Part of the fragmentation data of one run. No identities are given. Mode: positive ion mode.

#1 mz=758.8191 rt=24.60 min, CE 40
very strong at m/z 128.9537; 541.8165.
strong at m/z 710.2908; 519.8231; 628.2963; 157.0831; 279.2559; 740.1801; 104.0485.

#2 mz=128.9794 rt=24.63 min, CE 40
very strong at m/z 62.9824.
medium at m/z 61.9746.

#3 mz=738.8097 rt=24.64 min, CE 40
very strong at m/z 552.8079; 128.9532.
medium at m/z 709.7880; 279.2320; 402.9904; 197.9290; 420.2398; 133.8807; 83.0262.

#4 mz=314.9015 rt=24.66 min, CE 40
very strong at m/z 128.9534; 220.3744; 274.9115.
strong at m/z 123.6858; 125.4788; 206.4248; 57.5763; 70.8332; 142.4752; 68.8258.

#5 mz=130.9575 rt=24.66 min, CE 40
very strong at m/z 62.6567; 58.2014.

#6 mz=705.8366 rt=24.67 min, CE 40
very strong at m/z 215.0913.
strong at m/z 215.0649; 466.8381.
medium at m/z 517.1668; 128.9539; 418.0767.

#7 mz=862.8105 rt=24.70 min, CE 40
very strong at m/z 552.8118; 128.9536.
strong at m/z 614.8106.
medium at m/z 279.2518; 365.2010.

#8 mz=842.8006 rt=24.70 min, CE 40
very strong at m/z 594.7944; 128.9529; 628.3069; 709.7108.
strong at m/z 263.7930; 541.3102; 831.7808; 715.0052.

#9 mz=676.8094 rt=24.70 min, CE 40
very strong at m/z 552.8097; 128.9535.
medium at m/z 157.0732; 62.9825; 327.9934; 382.0253; 400.0027; 422.3376.
weak at m/z 355.1813; 311.2500.

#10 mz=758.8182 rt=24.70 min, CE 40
very strong at m/z 541.8165; 128.9534.
strong at m/z 519.8220; 709.6963; 353.4304; 226.1927; 353.8119; 186.9354; 279.2515; 628.3243.

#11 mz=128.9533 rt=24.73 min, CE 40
very strong at m/z 128.9536.
strong at m/z 62.9824.
weak at m/z 60.7388; 90.0559; 101.5488.

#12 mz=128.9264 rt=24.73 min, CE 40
very strong at m/z 62.9824.
medium at m/z 61.9746; 95.0147.

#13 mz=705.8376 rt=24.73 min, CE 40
very strong at m/z 466.8404.
strong at m/z 353.4188; 298.9421; 563.0646; 103.9730; 157.0782; 471.3940; 270.7426.

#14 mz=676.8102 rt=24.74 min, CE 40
very strong at m/z 552.8106; 128.9536.
medium at m/z 279.2626; 577.3525; 530.6818; 62.9821; 435.6653.

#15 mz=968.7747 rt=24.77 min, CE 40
very strong at m/z 658.7719; 128.9538.
strong at m/z 720.7667; 710.7048.
medium at m/z 226.1956; 353.4354; 688.9697; 132.0731; 160.8187; 696.4351.

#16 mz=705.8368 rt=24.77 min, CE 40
very strong at m/z 128.9537; 512.8248; 133.8407; 67.8834; 570.3194; 456.1918; 282.7687.

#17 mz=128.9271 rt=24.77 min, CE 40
very strong at m/z 62.9824.
medium at m/z 61.9746; 111.5737; 57.8071; 52.6536.
weak at m/z 63.3646.

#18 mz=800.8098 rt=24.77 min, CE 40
very strong at m/z 552.8110; 128.9535.
medium at m/z 583.8091; 709.8762; 628.3436; 157.0800.

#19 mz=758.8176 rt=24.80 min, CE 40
very strong at m/z 128.9538; 541.8195; 709.7683; 628.3120; 532.6135.
strong at m/z 204.2597; 298.6915; 229.0218.

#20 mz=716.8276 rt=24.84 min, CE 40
very strong at m/z 486.8373; 128.9536; 499.8283.
strong at m/z 530.8245; 446.8451.
medium at m/z 709.9138; 476.8824; 628.3602; 126.8588; 521.2640.

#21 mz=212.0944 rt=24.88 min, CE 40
very strong at m/z 212.0947.
medium at m/z 77.4767; 85.8992; 108.8153.

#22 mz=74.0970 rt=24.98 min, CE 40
very strong at m/z 74.0970.
weak at m/z 62.6574; 70.2032; 58.0461; 71.6785; 51.9936; 57.6152; 60.2617.

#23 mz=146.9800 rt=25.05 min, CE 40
very strong at m/z 123.9644.
strong at m/z 81.0865; 51.9977; 52.1505; 51.6955; 56.5484.

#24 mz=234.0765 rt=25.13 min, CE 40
very strong at m/z 218.7918; 234.0765.
strong at m/z 144.9933; 133.8444.
medium at m/z 75.9066; 59.9196.

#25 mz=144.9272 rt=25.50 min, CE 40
very strong at m/z 121.9664; 62.9297.
medium at m/z 144.9272.
weak at m/z 133.8431; 86.9195.

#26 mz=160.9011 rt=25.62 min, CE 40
very strong at m/z 160.9010; 95.1980; 111.1356; 140.3540; 50.2861; 65.8279; 65.2815.

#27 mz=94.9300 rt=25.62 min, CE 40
very strong at m/z 94.9301; 68.0504.
strong at m/z 75.9432; 60.9986; 69.0377.

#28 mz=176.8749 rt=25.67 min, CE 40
very strong at m/z 176.8752.
weak at m/z 88.3581; 104.4575.

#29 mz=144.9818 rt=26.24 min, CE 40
very strong at m/z 121.9664.
strong at m/z 62.9298; 51.2907; 66.0832; 83.6650; 56.5477.

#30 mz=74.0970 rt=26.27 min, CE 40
very strong at m/z 74.0971.
weak at m/z 51.2907.

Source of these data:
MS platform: Thermo Q Exactive Orbitrap
Run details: run type: medium control; material: DMEM with 10% fetal bovine serum; group: +DON; chromatography: HILIC; SeQuant ZIC-pHILIC 5um polymer, 150x2.1mm
Title: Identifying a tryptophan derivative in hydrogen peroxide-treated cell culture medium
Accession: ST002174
